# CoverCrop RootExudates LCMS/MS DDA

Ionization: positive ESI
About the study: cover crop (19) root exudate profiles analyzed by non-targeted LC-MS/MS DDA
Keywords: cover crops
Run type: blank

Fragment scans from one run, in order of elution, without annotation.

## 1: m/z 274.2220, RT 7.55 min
Product m/z	91.0589	105.0681	119.0868	132.0697	134.1020	149.1226	158.0995	175.1384	176.1099	176.1213	192.1431	216.1770	217.1824	232.1695
Relative intensity	59	55	73	59	86	81	92	62	64	77	55	100	54	88

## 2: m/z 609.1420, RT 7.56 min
Product m/z	149.0246	155.1136	207.0653	215.0899	229.0476	297.0379	355.0820	356.0896	413.1234	414.1281	414.1406	435.1077	436.1050	436.1212
Relative intensity	12	5	6	5	100	5	14	6	66	12	5	51	5	5

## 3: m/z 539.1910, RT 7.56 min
Product m/z	217.0939	247.0690	248.0771	261.0879	261.1018	262.0838	301.1176	302.1143	302.1287	315.1259	315.1362	316.1384	319.1281	364.0787
Relative intensity	14	51	19	88	15	15	100	9	9	58	100	12	10	9

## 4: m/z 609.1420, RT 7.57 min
Product m/z	149.0228	171.0054	189.0567	207.0656	215.0925	229.0473	355.0797	363.1078	403.1200	413.1239	414.1331	435.1096	436.1129	437.1125
Relative intensity	7	5	5	13	3	100	9	4	7	98	14	49	8	3

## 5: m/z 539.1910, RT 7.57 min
Product m/z	203.0774	203.0879	216.1287	217.0937	247.0698	261.0841	261.1008	265.0988	292.2162	301.1203	302.1268	315.1360	316.1389	433.3027
Relative intensity	7	9	8	14	53	80	13	8	6	91	16	100	8	8

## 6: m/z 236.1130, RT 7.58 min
Product m/z	205.0903	206.0919	206.1024	220.1105	221.1203	222.1224
Relative intensity	4	4	8	17	100	14

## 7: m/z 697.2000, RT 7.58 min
Product m/z	149.0215	189.1714	265.1035	265.1154	266.1068	298.1534	335.0984	392.1744	414.9380	453.1097	483.1348	484.1191	484.1403	576.3421
Relative intensity	23	14	18	38	15	13	28	18	15	17	100	14	18	18

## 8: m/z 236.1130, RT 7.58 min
Product m/z	165.0711	205.0903	206.0981	220.1137	221.1214	222.1243
Relative intensity	3	4	7	21	100	10

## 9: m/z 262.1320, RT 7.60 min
Product m/z	93.0739	105.0729	107.0885	119.0849	133.1024	150.0612	156.0865	161.1361	191.0850	191.1745	203.1458	205.0932	217.1099	247.1294
Relative intensity	27	100	49	29	40	28	53	34	87	27	29	32	28	47

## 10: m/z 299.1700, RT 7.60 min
Product m/z	119.0865	121.1054	130.0753	131.0865	143.0871	145.1015	146.1055	147.1179	159.1180	171.1172	197.1376	253.1955	284.1776
Relative intensity	5	2	3	12	3	100	7	4	2	2	4	2	4

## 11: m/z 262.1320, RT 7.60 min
Product m/z	83.0837	91.0546	93.0698	105.0790	117.0722	141.0538	177.0767	205.0894	217.1033	218.1049	219.1152	220.1157	233.1143	249.1623
Relative intensity	55	41	49	100	56	39	38	94	86	42	43	78	40	40

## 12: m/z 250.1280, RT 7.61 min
Product m/z	135.1124	147.0940	168.1039	207.0987	208.1145	209.1207	221.1219	221.1363	222.1268	234.1297	234.1462	235.1305	235.1452	236.1443
Relative intensity	6	19	10	10	100	15	82	23	34	54	7	30	22	10

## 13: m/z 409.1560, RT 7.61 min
Product m/z	131.0829	145.1044	162.9991	207.1055	223.1884	235.0837	260.0508	281.1461	349.1664	369.1990	369.2141	373.2006	391.2350	392.2242
Relative intensity	22	14	14	48	14	22	15	17	14	43	25	100	20	16

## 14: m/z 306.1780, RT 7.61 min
Product m/z	91.0575	108.0418	110.0257	120.0884	121.0995	185.1323	188.1057	188.1157	201.1014	214.1685	218.0958	224.1503	265.1643	291.1127
Relative intensity	35	27	61	28	18	20	100	21	34	26	20	31	27	34

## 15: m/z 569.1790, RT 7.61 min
Product m/z	189.0581	207.0656	265.1084	265.1219	297.0371	342.1976	355.0758	363.1490	406.7357	408.2440	413.1223	413.1384	425.3440	511.1567
Relative intensity	55	47	49	23	30	20	20	20	22	22	100	29	22	70

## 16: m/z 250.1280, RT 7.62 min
Product m/z	119.0945	129.0788	130.9036	163.1200	191.0783	207.1007	208.1142	221.1208	234.1228	234.1322	235.1360	235.1537	236.1361	237.1505
Relative intensity	22	8	9	28	14	10	100	62	25	26	41	8	16	10

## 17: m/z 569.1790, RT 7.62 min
Product m/z	123.0796	207.0695	219.0335	229.0495	247.1024	255.0465	265.1104	297.0383	355.0848	355.1031	413.1245	413.1404	437.2407	555.4762
Relative intensity	27	100	24	35	26	42	70	41	45	28	38	64	22	24

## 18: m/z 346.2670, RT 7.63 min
Product m/z	67.0463	74.0615	86.0634	91.0538	98.0573	226.2564	227.2694	247.0423	254.2820	280.2687	282.2822	310.2740	328.2848	328.2975
Relative intensity	17	33	64	16	13	100	12	15	19	14	87	37	41	47

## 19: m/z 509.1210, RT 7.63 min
Product m/z	112.1110	149.0320	207.0568	207.0656	210.1903	243.1232	243.1427	263.0982	265.1029	265.1138	266.1054	279.8398	339.1217	406.2766
Relative intensity	10	10	11	44	11	12	10	66	80	100	10	11	10	16

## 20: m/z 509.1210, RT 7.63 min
Product m/z	105.0398	189.0564	207.0678	263.0905	265.1099	265.1483	266.1057	266.1197	285.0818	361.1570	361.1773	370.0533	451.0957	481.2896
Relative intensity	9	5	29	15	100	6	5	17	12	7	10	8	7	5

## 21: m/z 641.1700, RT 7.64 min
Product m/z	229.0511	229.0721	230.0533	230.0715	355.0900	413.1260	435.1088
Relative intensity	100	30	5	4	4	15	20

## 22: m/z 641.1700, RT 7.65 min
Product m/z	207.0650	229.0477	229.0697	230.0508	413.1243	435.1078	436.1132
Relative intensity	7	100	42	5	8	28	6

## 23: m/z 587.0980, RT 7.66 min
Product m/z	149.0190	207.0677	207.0772	215.0334	229.0498	229.0640	230.0567	266.1154	364.2755	371.9117	381.0605	399.1179	421.1671	504.9074
Relative intensity	12	27	12	72	100	20	22	13	12	11	18	42	14	14

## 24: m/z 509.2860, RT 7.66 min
Product m/z	112.1183	130.0382	163.0459	217.1069	229.0527	265.0998	305.0977	334.1803	346.2101	369.1893	449.2161	466.4016	468.2066	475.2502
Relative intensity	87	44	60	59	59	63	52	44	100	52	46	63	52	89

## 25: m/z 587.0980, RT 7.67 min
Product m/z	149.0257	193.0499	193.0662	207.0667	208.0795	215.0232	215.0340	216.0405	229.0507	229.0669	230.0493	399.0994	420.0952	546.2687
Relative intensity	16	12	13	84	19	14	80	22	100	17	16	14	13	31

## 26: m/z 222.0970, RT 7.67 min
Product m/z	93.0804	107.0850	124.0815	128.0710	136.1146	165.0686	166.0763	179.0872	192.0852	206.0979	207.0808	207.1070	208.1104	220.1083
Relative intensity	2	4	3	2	3	6	4	5	3	16	4	100	3	7

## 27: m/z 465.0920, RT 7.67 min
Product m/z	317.1007	318.1074
Relative intensity	100	8

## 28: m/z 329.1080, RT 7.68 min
Product m/z	86.0593	93.0749	146.0732	147.0862	149.0255	149.0379	159.1199	167.0873	201.8890	207.0634	263.0298	268.0810	288.1587	312.2784
Relative intensity	44	28	55	29	46	39	100	49	54	32	72	44	69	36

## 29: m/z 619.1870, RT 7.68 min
Product m/z	149.0239	171.0628	207.0675	265.1117	297.0332	355.0842	413.1232	413.1529	414.1311	537.1336	538.1306
Relative intensity	4	3	21	2	2	23	100	4	18	5	2

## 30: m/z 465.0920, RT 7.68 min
Product m/z	317.1004	318.1038	318.1157
Relative intensity	100	8	4
